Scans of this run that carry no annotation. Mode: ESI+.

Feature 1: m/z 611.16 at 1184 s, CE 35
397.25 100
448.24 94
449.20 34
398.28 25
577.36 23
287.08 23
436.21 13
195.22 13
365.29 12
236.21 9
368.30 9
578.46 9
450.32 5
366.35 5
592.33 4

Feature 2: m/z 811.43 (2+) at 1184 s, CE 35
736.65 100
680.12 60
737.58 24
1164.64 18
788.21 18
722.65 16
666.07 13
1165.64 11
680.94 9
1221.60 9
793.18 7
1065.58 7
994.44 6
1222.64 6
1066.59 6
681.60 5
794.14 5
789.00 5
667.00 5

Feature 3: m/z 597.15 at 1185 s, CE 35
207.24 100
372.96 13
175.14 12
181.14 11
578.97 8
355.14 8
577.82 7
561.19 5

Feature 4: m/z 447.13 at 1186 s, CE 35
285.14 100
286.17 8

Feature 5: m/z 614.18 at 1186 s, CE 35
207.12 100
596.63 40
595.89 18
372.97 17
450.34 16
580.00 11
578.93 10
591.13 9
561.12 9
371.87 8
400.51 8
574.12 8
577.71 8
451.22 8
399.46 8
398.59 7
287.11 7
540.20 6
594.40 6
433.18 6
525.27 5
438.37 5
523.35 5
452.51 5
539.10 4
368.36 4

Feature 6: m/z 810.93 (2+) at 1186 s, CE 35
736.65 100
680.18 62
737.60 26
666.15 19
788.28 17
1164.57 17
681.12 17
722.69 14
1165.50 12
793.35 10
1221.62 9
1065.55 8
1222.69 7
727.89 6
723.66 6
794.20 5
1066.67 4
994.52 4

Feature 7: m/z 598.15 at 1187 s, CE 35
207.15 100
372.95 13
208.21 8
181.17 6
175.15 5
561.10 5

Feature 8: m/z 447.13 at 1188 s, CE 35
285.14 100
286.13 9

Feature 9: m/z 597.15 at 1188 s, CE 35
207.10 100
372.99 14
181.13 13
578.62 7
175.17 6
561.04 5

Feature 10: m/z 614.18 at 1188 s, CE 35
207.20 100
596.60 48
595.63 31
372.84 20
560.97 19
578.93 18
398.36 16
399.24 10
400.42 10
369.39 9
181.27 9
288.16 8
449.44 6
289.38 6
175.26 6
397.45 5
450.35 5
451.61 5
535.73 5
448.24 5

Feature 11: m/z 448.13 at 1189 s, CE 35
285.15 100
286.13 16

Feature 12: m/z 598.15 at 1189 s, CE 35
207.19 100
208.13 14
373.00 12
181.19 10
578.97 7
175.14 6

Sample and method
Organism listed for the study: Glycine max
Mass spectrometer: LTQ-FT (Thermo Fisher Scientific)
Run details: cultivar: Koitozairai; tissue: green seed; organism: Glycine max
Project: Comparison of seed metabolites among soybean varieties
